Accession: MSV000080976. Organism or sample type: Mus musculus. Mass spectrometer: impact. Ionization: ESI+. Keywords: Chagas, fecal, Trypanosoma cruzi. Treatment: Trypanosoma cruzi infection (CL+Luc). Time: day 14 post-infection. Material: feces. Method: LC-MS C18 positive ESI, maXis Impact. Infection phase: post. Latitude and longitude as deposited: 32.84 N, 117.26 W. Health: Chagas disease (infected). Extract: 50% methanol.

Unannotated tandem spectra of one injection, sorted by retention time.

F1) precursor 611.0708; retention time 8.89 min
m/z & intensità \\
59.0579 & 5 \\
87.0494 & 28 \\
115.0805 & 6 \\
117.0967 & 18 \\
133.0945 & 5 \\
175.1354 & 9 \\
177.1169 & 5 \\
203.1320 & 5 \\
233.1803 & 5 \\
313.1975 & 6 \\
329.2034 & 6 \\
341.1966 & 6 \\
389.2543 & 19 \\
447.2981 & 8 \\
469.7947 & 5 \\
487.3195 & 5 \\
505.2960 & 5 \\
505.3345 & 9 \\
527.3384 & 6 \\
563.3796 & 12 \\
567.3309 & 8 \\
588.3961 & 6 \\
608.3875 & 5 \\
609.3586 & 6 \\
611.0684 & 100 \\

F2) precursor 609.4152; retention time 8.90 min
m/z & intensità \\
87.0506 & 100 \\
88.0538 & 11 \\
89.0656 & 11 \\
115.0809 & 11 \\
117.0955 & 30 \\
133.0912 & 13 \\
144.0813 & 15 \\
175.1391 & 26 \\
188.1060 & 12 \\
203.1347 & 11 \\
233.1792 & 16 \\
255.1617 & 16 \\
331.2137 & 17 \\
371.2381 & 11 \\
389.2551 & 23 \\
393.2096 & 15 \\
417.2473 & 19 \\
447.2891 & 27 \\
451.2560 & 15 \\
505.3330 & 19 \\
563.3687 & 13 \\
588.3801 & 18 \\
588.8900 & 26 \\
589.3885 & 16 \\
605.7147 & 14 \\
606.0562 & 31 \\

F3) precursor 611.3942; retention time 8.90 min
m/z & intensità \\
87.0501 & 10 \\
88.0547 & 2 \\
89.0636 & 2 \\
133.0899 & 3 \\
175.1369 & 4 \\
203.1296 & 3 \\
313.2016 & 2 \\
331.2146 & 2 \\
341.1942 & 2 \\
389.2485 & 2 \\
417.2432 & 2 \\
447.2877 & 3 \\
469.2914 & 2 \\
505.3309 & 3 \\
533.3290 & 2 \\
563.3704 & 3 \\
588.3865 & 7 \\
588.8843 & 8 \\
589.3934 & 3 \\
608.7155 & 2 \\
609.0229 & 2 \\
609.3689 & 2 \\
611.3918 & 100 \\

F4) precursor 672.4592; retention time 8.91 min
m/z & intensità \\
87.0497 & 3 \\
89.0650 & 4 \\
99.0853 & 5 \\
108.0910 & 3 \\
115.0812 & 7 \\
117.0975 & 5 \\
133.0927 & 6 \\
144.0829 & 5 \\
151.0881 & 3 \\
157.1293 & 5 \\
166.0959 & 3 \\
175.1380 & 10 \\
177.1193 & 3 \\
233.1795 & 5 \\
389.2530 & 4 \\
405.2449 & 3 \\
447.2972 & 6 \\
505.3391 & 5 \\
506.3448 & 3 \\
533.3434 & 3 \\
537.3262 & 3 \\
563.3751 & 3 \\
614.7476 & 3 \\
621.4210 & 5 \\
669.4434 & 31 \\
669.7771 & 4 \\
669.9504 & 22 \\
670.1055 & 5 \\
670.4543 & 100 \\
670.6967 & 7 \\
670.9574 & 76 \\

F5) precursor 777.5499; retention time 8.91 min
m/z & intensità \\
99.0863 & 9 \\
108.0902 & 9 \\
115.0806 & 8 \\
117.0956 & 22 \\
157.1087 & 8 \\
157.1261 & 12 \\
166.1299 & 5 \\
175.1379 & 23 \\
215.1485 & 6 \\
233.1787 & 12 \\
291.2193 & 6 \\
313.2016 & 5 \\
371.2422 & 6 \\
389.2508 & 11 \\
431.2803 & 9 \\
433.2783 & 7 \\
447.2945 & 12 \\
460.3080 & 7 \\
467.3121 & 8 \\
489.3252 & 9 \\
491.3136 & 6 \\
496.3326 & 10 \\
505.3385 & 12 \\
547.3657 & 9 \\
549.3606 & 7 \\
563.3763 & 8 \\
607.3942 & 6 \\
621.4174 & 8 \\
665.4374 & 6 \\
679.4631 & 6 \\
723.4556 & 7 \\
723.4879 & 9 \\
737.5059 & 6 \\
773.4483 & 18 \\
774.4465 & 100 \\
775.4553 & 24 \\

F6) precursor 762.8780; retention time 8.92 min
m/z & intensità \\
87.0494 & 24 \\
99.0867 & 27 \\
108.0898 & 20 \\
115.0802 & 27 \\
117.0964 & 100 \\
137.1124 & 21 \\
157.1261 & 35 \\
167.1105 & 67 \\
175.1372 & 63 \\
185.1217 & 96 \\
186.1280 & 30 \\
199.1368 & 28 \\
233.1789 & 41 \\
291.2195 & 22 \\
313.2006 & 23 \\
369.2305 & 44 \\
380.2528 & 19 \\
383.2472 & 24 \\
389.2528 & 43 \\
409.2689 & 36 \\
409.7755 & 33 \\
438.2881 & 52 \\
438.7915 & 30 \\
447.2962 & 58 \\
467.3116 & 58 \\
467.8169 & 24 \\
496.3305 & 34 \\
505.3384 & 44 \\
525.3541 & 27 \\
525.8524 & 20 \\
554.3725 & 32 \\
563.3745 & 47 \\
621.4153 & 37 \\
679.4612 & 43 \\
737.5061 & 52 \\
738.5045 & 27 \\

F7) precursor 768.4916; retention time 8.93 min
m/z & intensità \\
99.0862 & 6 \\
111.0860 & 16 \\
115.0793 & 5 \\
117.0967 & 13 \\
121.1061 & 5 \\
125.0638 & 4 \\
125.1016 & 8 \\
143.0747 & 23 \\
157.1259 & 6 \\
167.1108 & 66 \\
168.1136 & 4 \\
175.1375 & 6 \\
181.1266 & 25 \\
185.1214 & 100 \\
186.1247 & 15 \\
199.1368 & 38 \\
203.1324 & 6 \\
327.1855 & 5 \\
351.2222 & 6 \\
365.2371 & 4 \\
369.2305 & 42 \\
370.2336 & 11 \\
383.2440 & 12 \\
384.2544 & 5 \\
467.3105 & 4 \\
553.3337 & 6 \\
567.3538 & 6 \\
764.5328 & 12 \\
764.8654 & 61 \\
765.1988 & 39 \\
765.5222 & 25 \\
765.8629 & 7 \\
766.0166 & 14 \\
766.5089 & 7 \\
766.8327 & 11 \\
768.4882 & 91 \\

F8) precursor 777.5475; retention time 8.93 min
m/z & intensità \\
87.0509 & 10 \\
99.0868 & 11 \\
115.0811 & 12 \\
117.0959 & 39 \\
157.1113 & 9 \\
157.1265 & 16 \\
175.1369 & 31 \\
215.1511 & 13 \\
233.1799 & 16 \\
313.2032 & 10 \\
389.2572 & 18 \\
402.2636 & 9 \\
431.2826 & 18 \\
433.2755 & 8 \\
438.2898 & 10 \\
447.2942 & 19 \\
460.3013 & 13 \\
467.3047 & 9 \\
489.3176 & 9 \\
491.3198 & 11 \\
496.3361 & 13 \\
505.3375 & 12 \\
518.3414 & 12 \\
525.3519 & 13 \\
547.8678 & 9 \\
549.3605 & 10 \\
554.3688 & 9 \\
563.3734 & 16 \\
607.3943 & 11 \\
665.4432 & 12 \\
679.4559 & 12 \\
723.4816 & 14 \\
737.5081 & 12 \\
773.4460 & 20 \\
774.4478 & 100 \\
775.4487 & 31 \\

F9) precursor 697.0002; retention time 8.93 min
m/z & intensità \\
87.0478 & 27 \\
89.0660 & 16 \\
99.0851 & 16 \\
103.0447 & 15 \\
115.0805 & 33 \\
117.0955 & 100 \\
133.0900 & 19 \\
157.1148 & 19 \\
175.1370 & 75 \\
177.1202 & 23 \\
186.1263 & 41 \\
233.1800 & 34 \\
311.2967 & 24 \\
313.1985 & 16 \\
389.2522 & 50 \\
429.2856 & 15 \\
447.2916 & 30 \\
454.2913 & 18 \\
468.2890 & 13 \\
505.3331 & 44 \\
563.3767 & 26 \\
621.4203 & 24 \\
674.1043 & 16 \\
679.4639 & 23 \\
693.4490 & 15 \\
693.7720 & 17 \\
694.4516 & 28 \\
694.7773 & 16 \\
695.4629 & 15 \\

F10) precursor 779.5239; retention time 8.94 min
m/z & intensità \\
99.0848 & 6 \\
108.0925 & 5 \\
115.0805 & 5 \\
117.0959 & 13 \\
157.1083 & 5 \\
157.1286 & 8 \\
175.1378 & 8 \\
186.1280 & 6 \\
233.1795 & 5 \\
373.2421 & 4 \\
389.2533 & 6 \\
402.2632 & 6 \\
431.2812 & 5 \\
433.2764 & 6 \\
438.2904 & 8 \\
438.7912 & 4 \\
447.2956 & 8 \\
460.3030 & 8 \\
467.3102 & 7 \\
489.3242 & 9 \\
489.8247 & 4 \\
491.3216 & 4 \\
496.3347 & 6 \\
496.8379 & 4 \\
505.3370 & 6 \\
518.3467 & 4 \\
525.3505 & 8 \\
547.3634 & 5 \\
563.3798 & 5 \\
576.3849 & 4 \\
607.3992 & 5 \\
621.4167 & 5 \\
679.4649 & 5 \\
723.4780 & 6 \\
737.5064 & 6 \\
779.5259 & 100 \\

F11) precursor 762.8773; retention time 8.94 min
m/z & intensità \\
108.0904 & 32 \\
115.0801 & 32 \\
117.0960 & 100 \\
157.1263 & 39 \\
167.1107 & 26 \\
175.1377 & 77 \\
185.1209 & 75 \\
186.1276 & 37 \\
215.1485 & 25 \\
233.1798 & 44 \\
313.1983 & 31 \\
369.2313 & 23 \\
380.2503 & 57 \\
389.2547 & 50 \\
409.2686 & 47 \\
409.7714 & 32 \\
438.2896 & 55 \\
438.7942 & 30 \\
447.2959 & 75 \\
467.3116 & 67 \\
467.8135 & 31 \\
496.3300 & 69 \\
496.8341 & 34 \\
505.3375 & 61 \\
525.3525 & 40 \\
525.8613 & 24 \\
554.3672 & 39 \\
554.8757 & 24 \\
563.3802 & 65 \\
564.3804 & 24 \\
583.3968 & 29 \\
612.9147 & 26 \\
621.4192 & 53 \\
679.4573 & 68 \\
737.4973 & 73 \\
738.5080 & 32 \\

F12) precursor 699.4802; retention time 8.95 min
m/z & intensità \\
81.0364 & 1 \\
99.0859 & 2 \\
115.0814 & 1 \\
117.0967 & 8 \\
133.0918 & 1 \\
157.1080 & 2 \\
157.1268 & 1 \\
175.1381 & 5 \\
177.1134 & 1 \\
186.1304 & 2 \\
215.1515 & 1 \\
233.1797 & 3 \\
255.1594 & 1 \\
313.1999 & 2 \\
331.2148 & 3 \\
371.2426 & 2 \\
389.2556 & 4 \\
429.2869 & 1 \\
447.2975 & 5 \\
448.3021 & 1 \\
487.3347 & 1 \\
505.3367 & 4 \\
563.3770 & 4 \\
621.4198 & 3 \\
622.4230 & 1 \\
674.4374 & 1 \\
679.4633 & 3 \\
695.9695 & 4 \\
696.2202 & 7 \\
696.4702 & 8 \\
696.7156 & 3 \\
696.9750 & 2 \\
699.4792 & 100 \\

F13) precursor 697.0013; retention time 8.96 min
m/z & intensità \\
99.0851 & 18 \\
108.0914 & 17 \\
115.0796 & 23 \\
117.0969 & 100 \\
133.0921 & 16 \\
157.1086 & 33 \\
175.1372 & 96 \\
186.1292 & 23 \\
215.1513 & 21 \\
221.1445 & 15 \\
233.1777 & 52 \\
313.2014 & 22 \\
331.2100 & 48 \\
371.2432 & 17 \\
389.2527 & 50 \\
429.2885 & 21 \\
447.2933 & 64 \\
448.2967 & 14 \\
496.3340 & 21 \\
505.3370 & 61 \\
563.3793 & 48 \\
621.4132 & 27 \\
622.4249 & 18 \\
674.4434 & 18 \\
679.4595 & 28 \\
693.4575 & 17 \\
693.7935 & 18 \\
694.1241 & 23 \\
694.4229 & 15 \\
694.4654 & 23 \\
695.4435 & 27 \\

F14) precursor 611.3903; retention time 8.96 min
m/z & intensità \\
87.0510 & 19 \\
117.0976 & 6 \\
157.1255 & 3 \\
175.1395 & 4 \\
203.1337 & 3 \\
223.0695 & 12 \\
225.0452 & 4 \\
233.1817 & 3 \\
285.0120 & 7 \\
299.0655 & 5 \\
311.2960 & 14 \\
313.1999 & 3 \\
341.2024 & 3 \\
347.2023 & 3 \\
355.0737 & 23 \\
356.0763 & 7 \\
357.0720 & 7 \\
359.0309 & 8 \\
371.1041 & 6 \\
372.1028 & 4 \\
373.0927 & 3 \\
395.2560 & 3 \\
419.2656 & 3 \\
432.2670 & 4 \\
447.2898 & 4 \\
505.3323 & 5 \\
563.3645 & 3 \\
588.3912 & 10 \\
588.8867 & 10 \\
611.3929 & 100 \\

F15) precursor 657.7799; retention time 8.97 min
m/z & intensità \\
87.0496 & 15 \\
89.0648 & 23 \\
115.0796 & 15 \\
117.0958 & 64 \\
133.0919 & 29 \\
157.1269 & 13 \\
175.1386 & 27 \\
177.1136 & 13 \\
233.1806 & 16 \\
305.1607 & 12 \\
311.3034 & 13 \\
371.2469 & 15 \\
389.2554 & 37 \\
427.2543 & 12 \\
433.2657 & 13 \\
438.7957 & 16 \\
447.2939 & 47 \\
448.2952 & 13 \\
467.3196 & 13 \\
505.3394 & 37 \\
541.3427 & 13 \\
542.3367 & 14 \\
549.3539 & 13 \\
563.3834 & 19 \\
597.3465 & 12 \\
621.4240 & 20 \\
654.0870 & 19 \\
654.4224 & 100 \\
654.7576 & 79 \\
654.9303 & 55 \\
655.0984 & 32 \\
655.3998 & 35 \\
655.4346 & 55 \\
655.9343 & 30 \\

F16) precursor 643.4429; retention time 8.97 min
m/z & intensità \\
87.0494 & 11 \\
115.0800 & 31 \\
117.0958 & 26 \\
133.0901 & 18 \\
144.0831 & 13 \\
157.1273 & 13 \\
175.1381 & 40 \\
177.1159 & 15 \\
197.1211 & 11 \\
313.1976 & 13 \\
331.2131 & 12 \\
371.2411 & 15 \\
389.2529 & 32 \\
432.2738 & 13 \\
437.2408 & 11 \\
438.2890 & 10 \\
447.2968 & 26 \\
448.3008 & 11 \\
467.3157 & 16 \\
491.3016 & 11 \\
505.3333 & 27 \\
519.3368 & 11 \\
563.3757 & 22 \\
607.8900 & 11 \\
611.3633 & 16 \\
621.4179 & 20 \\
640.0786 & 19 \\
640.1732 & 10 \\
640.4124 & 100 \\
640.7540 & 15 \\
640.9128 & 56 \\
641.4139 & 29 \\
641.9384 & 22 \\

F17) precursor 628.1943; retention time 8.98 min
m/z & intensità \\
73.0532 & 9 \\
91.0631 & 5 \\
149.0492 & 6 \\
167.0600 & 8 \\
207.0356 & 5 \\
223.0676 & 54 \\
224.0678 & 12 \\
225.0470 & 26 \\
226.0472 & 6 \\
227.0435 & 3 \\
267.0020 & 7 \\
281.0540 & 13 \\
282.0544 & 3 \\
285.0127 & 38 \\
286.0137 & 8 \\
287.0124 & 5 \\
297.0847 & 8 \\
299.0646 & 53 \\
300.0650 & 14 \\
301.0627 & 8 \\
303.0234 & 3 \\
341.0200 & 5 \\
342.0198 & 3 \\
355.0717 & 100 \\
356.0730 & 34 \\
357.0700 & 19 \\
358.0710 & 4 \\
359.0313 & 22 \\
360.0308 & 7 \\
361.0294 & 5 \\
371.1034 & 19 \\
372.1054 & 8 \\
373.0941 & 5 \\
429.0890 & 10 \\
430.0894 & 4 \\
445.1210 & 3 \\

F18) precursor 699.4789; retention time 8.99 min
m/z & intensità \\
99.0868 & 2 \\
115.0794 & 2 \\
117.0957 & 7 \\
133.0899 & 3 \\
157.1263 & 2 \\
175.1352 & 6 \\
177.1167 & 2 \\
186.1272 & 3 \\
206.1458 & 1 \\
215.1465 & 1 \\
233.1781 & 3 \\
291.2176 & 2 \\
311.2954 & 1 \\
313.2010 & 2 \\
331.2102 & 4 \\
371.2464 & 1 \\
389.2520 & 6 \\
390.2580 & 1 \\
429.2836 & 2 \\
445.2761 & 1 \\
447.2937 & 6 \\
448.2996 & 2 \\
505.3431 & 3 \\
563.3732 & 5 \\
564.3807 & 1 \\
621.4182 & 3 \\
622.4202 & 2 \\
633.1504 & 1 \\
679.4641 & 3 \\
680.4637 & 1 \\
695.9684 & 4 \\
696.2181 & 7 \\
696.4706 & 6 \\
696.7180 & 6 \\
696.9688 & 2 \\
699.4764 & 100 \\

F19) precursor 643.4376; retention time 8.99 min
m/z & intensità \\
87.0497 & 4 \\
99.0858 & 5 \\
117.0950 & 10 \\
133.0903 & 5 \\
175.1377 & 5 \\
313.2063 & 3 \\
389.2530 & 6 \\
432.2752 & 2 \\
433.2720 & 3 \\
437.2375 & 3 \\
438.2931 & 4 \\
447.2571 & 2 \\
447.2918 & 8 \\
461.2898 & 3 \\
462.2807 & 2 \\
467.3185 & 3 \\
491.3201 & 3 \\
505.3382 & 6 \\
553.3200 & 2 \\
563.3734 & 4 \\
611.3602 & 3 \\
617.4071 & 6 \\
617.9101 & 3 \\
621.4198 & 4 \\
639.7532 & 3 \\
640.0780 & 11 \\
640.4106 & 100 \\
640.7538 & 5 \\
640.9129 & 65 \\
641.4163 & 33 \\
641.9165 & 10 \\
643.4430 & 3 \\

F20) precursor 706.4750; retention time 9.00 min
m/z & intensità \\
87.0489 & 46 \\
89.0653 & 70 \\
99.0869 & 40 \\
115.0795 & 52 \\
117.0967 & 60 \\
133.0912 & 64 \\
144.0820 & 35 \\
151.0918 & 28 \\
157.1258 & 35 \\
166.0946 & 26 \\
175.1363 & 90 \\
177.1160 & 66 \\
210.1206 & 23 \\
233.1805 & 43 \\
347.2004 & 24 \\
419.2680 & 24 \\
429.2892 & 29 \\
432.2736 & 32 \\
433.2665 & 27 \\
438.2875 & 37 \\
447.2903 & 31 \\
487.3259 & 29 \\
496.3242 & 26 \\
519.3307 & 31 \\
537.3257 & 26 \\
549.3495 & 32 \\
563.3630 & 24 \\
670.4476 & 33 \\
681.4449 & 34 \\
697.4377 & 27 \\
703.4551 & 78 \\
704.4635 & 41 \\
706.4661 & 100 \\

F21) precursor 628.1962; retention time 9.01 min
m/z & intensità \\
73.0541 & 8 \\
91.0637 & 5 \\
117.0965 & 4 \\
149.0498 & 7 \\
167.0602 & 8 \\
207.0365 & 4 \\
223.0674 & 61 \\
224.0683 & 14 \\
225.0470 & 27 \\
226.0480 & 5 \\
267.0017 & 8 \\
281.0538 & 13 \\
285.0130 & 42 \\
286.0146 & 9 \\
287.0115 & 8 \\
297.0858 & 6 \\
299.0647 & 49 \\
300.0663 & 15 \\
301.0638 & 7 \\
341.0213 & 7 \\
355.0729 & 100 \\
356.0735 & 39 \\
357.0697 & 19 \\
359.0320 & 24 \\
360.0316 & 8 \\
361.0291 & 5 \\
371.1038 & 23 \\
372.1050 & 6 \\
373.0908 & 6 \\
429.0889 & 8 \\
624.7361 & 5 \\
625.0709 & 6 \\
625.4051 & 7 \\
625.7447 & 4 \\
626.4180 & 4 \\
626.6754 & 5 \\

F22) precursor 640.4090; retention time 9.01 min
m/z & intensità \\
87.0495 & 15 \\
99.0883 & 2 \\
117.0963 & 5 \\
133.0898 & 2 \\
175.1380 & 3 \\
177.1185 & 2 \\
203.1332 & 2 \\
359.2144 & 2 \\
389.2536 & 3 \\
417.2609 & 2 \\
433.2757 & 2 \\
447.2895 & 3 \\
505.3356 & 2 \\
563.3730 & 2 \\
615.4072 & 2 \\
615.7380 & 3 \\
617.4100 & 8 \\
617.9109 & 4 \\
618.4119 & 3 \\
636.4131 & 2 \\
636.9353 & 2 \\
637.1830 & 2 \\
637.4333 & 17 \\
637.6840 & 19 \\
637.9358 & 14 \\
638.1866 & 6 \\
638.3739 & 2 \\
638.4359 & 6 \\
640.4115 & 100 \\

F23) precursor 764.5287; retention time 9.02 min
m/z & intensità \\
115.0803 & 8 \\
117.0965 & 14 \\
157.1259 & 8 \\
175.1376 & 11 \\
186.1288 & 9 \\
233.1784 & 8 \\
313.2032 & 5 \\
351.2280 & 7 \\
371.2411 & 5 \\
380.2495 & 8 \\
380.7509 & 5 \\
389.2531 & 9 \\
409.2714 & 12 \\
409.7715 & 5 \\
438.2904 & 15 \\
438.7924 & 6 \\
447.2944 & 15 \\
467.3106 & 17 \\
467.8118 & 7 \\
496.3333 & 12 \\
496.8339 & 8 \\
505.3371 & 10 \\
525.3527 & 12 \\
525.8524 & 6 \\
554.3743 & 9 \\
554.8774 & 7 \\
563.3791 & 10 \\
583.3975 & 6 \\
583.8970 & 6 \\
612.4126 & 5 \\
621.4205 & 11 \\
679.4616 & 12 \\
680.4657 & 4 \\
737.5031 & 13 \\
738.5049 & 5 \\
764.5284 & 100 \\

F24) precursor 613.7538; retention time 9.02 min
m/z & intensità \\
89.0669 & 6 \\
99.0874 & 5 \\
115.0808 & 8 \\
117.0965 & 12 \\
133.0910 & 6 \\
157.1271 & 6 \\
175.1378 & 9 \\
225.0490 & 5 \\
233.1820 & 7 \\
285.0123 & 7 \\
313.2009 & 7 \\
331.2045 & 7 \\
349.1868 & 6 \\
355.0686 & 13 \\
356.0739 & 6 \\
371.2426 & 4 \\
389.2524 & 14 \\
418.2554 & 7 \\
447.2928 & 14 \\
476.3008 & 5 \\
505.3319 & 13 \\
506.3382 & 5 \\
563.3719 & 10 \\
581.3531 & 8 \\
588.3964 & 7 \\
610.3924 & 15 \\
610.7259 & 10 \\
611.0711 & 7 \\
611.3008 & 5 \\
611.3906 & 100 \\
611.8913 & 65 \\

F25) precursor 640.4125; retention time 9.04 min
m/z & intensità \\
87.0502 & 16 \\
89.0653 & 2 \\
99.0862 & 3 \\
117.0959 & 4 \\
157.1264 & 3 \\
175.1378 & 2 \\
177.1181 & 2 \\
203.1313 & 3 \\
341.1939 & 3 \\
371.2448 & 2 \\
389.2548 & 4 \\
399.2391 & 2 \\
417.2449 & 2 \\
447.2947 & 5 \\
505.3328 & 3 \\
533.3304 & 2 \\
611.3642 & 2 \\
615.7422 & 2 \\
617.4073 & 5 \\
617.9102 & 4 \\
618.4135 & 3 \\
637.1819 & 2 \\
637.4328 & 21 \\
637.6826 & 21 \\
637.9319 & 16 \\
638.1855 & 12 \\
638.4290 & 6 \\
638.7219 & 2 \\
640.4113 & 100 \\

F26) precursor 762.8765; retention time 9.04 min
m/z & intensità \\
99.0857 & 29 \\
108.0912 & 24 \\
115.0792 & 36 \\
117.0962 & 93 \\
157.1102 & 22 \\
157.1270 & 38 \\
175.1375 & 74 \\
186.1288 & 61 \\
215.1494 & 35 \\
233.1782 & 48 \\
313.2030 & 30 \\
351.2292 & 23 \\
371.2442 & 31 \\
380.2491 & 48 \\
389.2537 & 73 \\
409.2698 & 54 \\
409.7721 & 37 \\
438.2906 & 78 \\
438.7927 & 43 \\
447.2950 & 86 \\
467.3123 & 100 \\
467.8160 & 45 \\
496.3321 & 73 \\
496.8367 & 33 \\
505.3355 & 79 \\
525.3526 & 66 \\
525.8572 & 36 \\
554.3764 & 51 \\
554.8796 & 30 \\
563.3792 & 67 \\
583.3971 & 27 \\
621.4210 & 70 \\
679.4608 & 72 \\
680.4684 & 22 \\
737.5050 & 71 \\
738.5070 & 31 \\

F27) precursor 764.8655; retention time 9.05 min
m/z & intensità \\
115.0810 & 6 \\
117.0958 & 17 \\
157.1096 & 6 \\
157.1268 & 8 \\
175.1371 & 13 \\
186.1280 & 8 \\
233.1782 & 8 \\
313.2035 & 7 \\
331.2110 & 6 \\
371.2431 & 7 \\
380.2492 & 13 \\
380.7519 & 6 \\
389.2538 & 12 \\
409.2709 & 22 \\
409.7715 & 6 \\
438.2920 & 20 \\
438.7919 & 10 \\
447.2946 & 17 \\
467.3111 & 20 \\
467.8117 & 13 \\
496.3345 & 19 \\
496.8347 & 12 \\
505.3352 & 12 \\
525.3533 & 18 \\
525.8553 & 12 \\
554.3749 & 11 \\
554.8769 & 6 \\
563.3755 & 14 \\
583.3951 & 12 \\
612.4149 & 6 \\
621.4229 & 12 \\
679.4631 & 15 \\
680.4625 & 6 \\
737.5012 & 16 \\
738.5039 & 6 \\
764.8632 & 100 \\

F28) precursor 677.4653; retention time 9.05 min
m/z & intensità \\
87.0508 & 9 \\
89.0673 & 20 \\
99.0865 & 20 \\
108.0910 & 15 \\
115.0809 & 25 \\
117.0960 & 56 \\
133.0909 & 41 \\
157.1266 & 22 \\
175.1379 & 26 \\
233.1776 & 14 \\
313.1983 & 11 \\
331.2141 & 10 \\
389.2547 & 16 \\
424.7722 & 9 \\
432.2760 & 10 \\
447.2927 & 16 \\
505.3354 & 13 \\
523.3138 & 10 \\
563.3805 & 27 \\
621.4187 & 12 \\
653.4102 & 10 \\
655.3954 & 11 \\
673.7776 & 10 \\
673.9550 & 55 \\
674.1058 & 29 \\
674.2076 & 97 \\
674.4529 & 100 \\
674.7064 & 48 \\
674.7819 & 22 \\
675.1044 & 11 \\
675.4522 & 12 \\

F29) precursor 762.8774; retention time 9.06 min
m/z & intensità \\
87.0504 & 28 \\
99.0858 & 37 \\
108.0910 & 33 \\
115.0803 & 49 \\
117.0962 & 93 \\
157.1091 & 27 \\
157.1273 & 46 \\
175.1375 & 63 \\
186.1284 & 41 \\
233.1782 & 47 \\
331.2114 & 32 \\
351.2292 & 27 \\
380.2476 & 51 \\
389.2538 & 64 \\
409.2701 & 71 \\
438.2916 & 90 \\
438.7936 & 45 \\
447.2948 & 85 \\
467.3110 & 100 \\
467.8105 & 39 \\
496.3337 & 82 \\
496.8347 & 60 \\
505.3363 & 79 \\
525.3539 & 76 \\
554.3732 & 40 \\
554.8751 & 35 \\
563.3796 & 62 \\
583.3977 & 35 \\
583.8972 & 29 \\
612.4165 & 30 \\
621.4181 & 54 \\
622.4223 & 28 \\
679.4633 & 73 \\
680.4689 & 30 \\
737.5013 & 76 \\
738.5010 & 26 \\

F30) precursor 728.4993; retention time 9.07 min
m/z & intensità \\
87.0481 & 1 \\
99.0863 & 2 \\
115.0802 & 1 \\
117.0963 & 8 \\
133.0905 & 1 \\
157.1090 & 2 \\
157.1255 & 2 \\
175.1381 & 6 \\
186.1290 & 2 \\
215.1508 & 1 \\
233.1796 & 3 \\
291.2197 & 1 \\
313.2020 & 2 \\
331.2132 & 1 \\
371.2431 & 1 \\
389.2532 & 5 \\
429.2905 & 1 \\
447.2949 & 5 \\
505.3379 & 4 \\
506.3379 & 1 \\
563.3786 & 4 \\
564.3805 & 1 \\
621.4173 & 3 \\
679.4621 & 4 \\
680.4575 & 1 \\
708.4657 & 1 \\
725.4650 & 1 \\
728.5001 & 100 \\

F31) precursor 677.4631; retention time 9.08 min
m/z & intensità \\
87.0493 & 22 \\
89.0658 & 17 \\
115.0808 & 14 \\
117.0963 & 37 \\
133.0923 & 20 \\
157.1245 & 9 \\
175.1390 & 34 \\
233.1782 & 20 \\
255.1570 & 9 \\
313.2021 & 11 \\
331.2116 & 11 \\
363.2005 & 9 \\
371.2449 & 11 \\
389.2514 & 21 \\
447.2952 & 22 \\
496.3359 & 10 \\
505.3328 & 26 \\
563.3741 & 22 \\
597.3503 & 10 \\
621.4175 & 15 \\
655.3856 & 10 \\
673.7701 & 22 \\
673.9586 & 46 \\
674.1063 & 60 \\
674.2057 & 93 \\
674.4522 & 100 \\
674.7089 & 56 \\
674.7745 & 25 \\
674.9533 & 20 \\
675.2123 & 9 \\
675.4564 & 11 \\

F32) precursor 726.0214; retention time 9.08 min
m/z & intensità \\
99.0856 & 26 \\
108.0916 & 16 \\
115.0798 & 32 \\
117.0968 & 100 \\
133.0916 & 15 \\
157.1102 & 26 \\
157.1263 & 31 \\
175.1375 & 80 \\
186.1289 & 37 \\
215.1492 & 13 \\
233.1787 & 51 \\
234.1824 & 12 \\
291.2177 & 16 \\
313.2044 & 15 \\
331.2116 & 25 \\
371.2453 & 13 \\
389.2530 & 45 \\
447.2955 & 54 \\
505.3331 & 64 \\
506.3415 & 11 \\
563.3739 & 45 \\
564.3826 & 20 \\
621.4183 & 38 \\
622.4206 & 14 \\
679.4570 & 35 \\
680.4645 & 20 \\
722.4771 & 16 \\
722.8057 & 43 \\
723.1454 & 38 \\
723.4778 & 25 \\
723.8148 & 12 \\

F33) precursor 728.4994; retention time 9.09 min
m/z & intensità \\
81.0380 & 1 \\
87.0498 & 2 \\
99.0845 & 2 \\
115.0804 & 2 \\
117.0953 & 5 \\
133.0902 & 2 \\
157.1087 & 3 \\
157.1267 & 3 \\
175.1367 & 4 \\
186.1290 & 2 \\
233.1791 & 3 \\
291.2206 & 1 \\
313.2024 & 2 \\
331.2134 & 1 \\
371.2439 & 2 \\
389.2533 & 5 \\
390.2583 & 1 \\
447.2969 & 5 \\
448.3008 & 1 \\
505.3347 & 4 \\
506.3404 & 2 \\
545.3687 & 1 \\
563.3755 & 4 \\
564.3806 & 1 \\
621.4193 & 3 \\
679.4600 & 3 \\
680.4688 & 1 \\
725.1311 & 1 \\
725.4614 & 1 \\
726.7901 & 2 \\
728.4986 & 100 \\

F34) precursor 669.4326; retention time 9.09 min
m/z & intensità \\
87.0498 & 16 \\
115.0800 & 2 \\
117.0952 & 4 \\
133.0889 & 2 \\
157.1279 & 2 \\
175.1392 & 1 \\
203.1326 & 2 \\
233.1774 & 2 \\
341.1950 & 2 \\
389.2561 & 2 \\
417.2550 & 2 \\
424.2733 & 2 \\
439.2771 & 2 \\
447.2715 & 2 \\
475.2847 & 2 \\
505.3262 & 2 \\
533.3398 & 2 \\
563.3745 & 2 \\
646.4311 & 5 \\
646.9344 & 5 \\
647.4363 & 3 \\
649.4241 & 2 \\
649.7690 & 2 \\
666.0818 & 2 \\
666.4205 & 3 \\
669.4313 & 100 \\

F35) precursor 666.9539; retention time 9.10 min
m/z & intensità \\
87.0499 & 25 \\
99.0868 & 3 \\
115.0815 & 2 \\
117.0965 & 6 \\
133.0917 & 2 \\
145.0906 & 3 \\
157.1281 & 6 \\
175.1359 & 4 \\
203.1307 & 6 \\
233.1802 & 3 \\
389.2574 & 3 \\
417.2564 & 3 \\
447.2932 & 3 \\
475.2929 & 4 \\
505.3349 & 3 \\
533.3231 & 2 \\
646.4323 & 7 \\
646.9274 & 4 \\
647.4321 & 4 \\
648.4312 & 2 \\
663.4469 & 8 \\
663.6899 & 5 \\
663.7655 & 2 \\
663.9424 & 5 \\
664.1063 & 100 \\
664.4379 & 98 \\
664.7748 & 72 \\
664.9294 & 3 \\
665.0448 & 3 \\
665.1070 & 27 \\
665.4404 & 16 \\

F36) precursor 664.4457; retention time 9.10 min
m/z & intensità \\
87.0500 & 34 \\
115.0809 & 5 \\
117.0955 & 14 \\
133.0897 & 7 \\
157.1271 & 6 \\
175.1389 & 12 \\
177.1158 & 6 \\
186.1304 & 5 \\
203.1320 & 10 \\
233.1787 & 7 \\
313.2005 & 5 \\
331.2129 & 6 \\
375.2256 & 5 \\
389.2519 & 10 \\
433.2679 & 6 \\
447.2932 & 11 \\
491.3079 & 7 \\
505.3372 & 13 \\
553.3196 & 5 \\
563.3770 & 5 \\
564.3794 & 5 \\
607.4010 & 5 \\
621.4225 & 7 \\
646.4265 & 7 \\
662.9451 & 18 \\
664.4398 & 100 \\

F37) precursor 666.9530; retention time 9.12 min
m/z & intensità \\
87.0493 & 35 \\
108.0910 & 7 \\
117.0967 & 14 \\
157.1268 & 5 \\
175.1376 & 6 \\
200.1267 & 4 \\
203.1321 & 6 \\
233.1780 & 5 \\
389.2569 & 3 \\
417.2526 & 4 \\
505.3390 & 4 \\
563.3799 & 3 \\
591.3776 & 3 \\
646.4310 & 11 \\
646.9261 & 8 \\
649.4406 & 3 \\
663.1989 & 4 \\
663.4464 & 11 \\
663.6984 & 8 \\
663.7523 & 3 \\
663.9432 & 4 \\
664.0180 & 3 \\
664.1031 & 81 \\
664.1992 & 5 \\
664.4387 & 100 \\
664.7739 & 68 \\
665.1035 & 25 \\
665.4374 & 15 \\

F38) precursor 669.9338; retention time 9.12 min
m/z & intensità \\
87.0500 & 17 \\
88.0534 & 3 \\
99.0864 & 3 \\
117.0960 & 7 \\
133.0930 & 3 \\
157.1282 & 5 \\
175.1407 & 3 \\
233.1793 & 3 \\
261.1719 & 3 \\
389.2462 & 3 \\
424.2710 & 3 \\
447.2861 & 3 \\
467.3123 & 3 \\
475.2896 & 3 \\
489.3219 & 3 \\
554.3699 & 3 \\
563.3694 & 4 \\
646.4338 & 8 \\
646.9313 & 5 \\
649.4249 & 5 \\
649.7672 & 3 \\
666.4255 & 5 \\
668.0951 & 7 \\
668.4296 & 9 \\
669.9343 & 100 \\

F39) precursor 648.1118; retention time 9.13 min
m/z & intensità \\
99.0847 & 23 \\
115.0807 & 22 \\
117.0964 & 48 \\
133.0905 & 27 \\
157.1109 & 19 \\
157.1237 & 21 \\
175.1379 & 46 \\
233.1790 & 30 \\
331.2135 & 20 \\
389.2519 & 47 \\
393.2141 & 24 \\
403.2478 & 18 \\
409.2685 & 36 \\
429.2857 & 23 \\
447.2921 & 55 \\
496.3260 & 20 \\
505.3352 & 47 \\
509.2976 & 22 \\
563.3774 & 43 \\
567.3367 & 19 \\
621.4175 & 29 \\
644.4236 & 52 \\
644.7543 & 100 \\
645.0880 & 74 \\
645.4240 & 32 \\

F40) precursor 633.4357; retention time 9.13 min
m/z & intensità \\
99.0853 & 40 \\
115.0784 & 40 \\
117.0965 & 99 \\
133.0901 & 36 \\
157.1267 & 43 \\
175.1361 & 60 \\
177.1197 & 40 \\
233.1766 & 46 \\
313.1996 & 34 \\
331.2079 & 39 \\
349.1849 & 43 \\
389.2529 & 95 \\
418.2513 & 47 \\
429.2794 & 36 \\
438.2863 & 38 \\
447.2901 & 100 \\
505.3344 & 91 \\
563.3699 & 76 \\
621.4171 & 46 \\
629.7430 & 47 \\
630.0846 & 66 \\
630.4165 & 77 \\
631.4083 & 40 \\
631.9053 & 60 \\
633.4291 & 52 \\
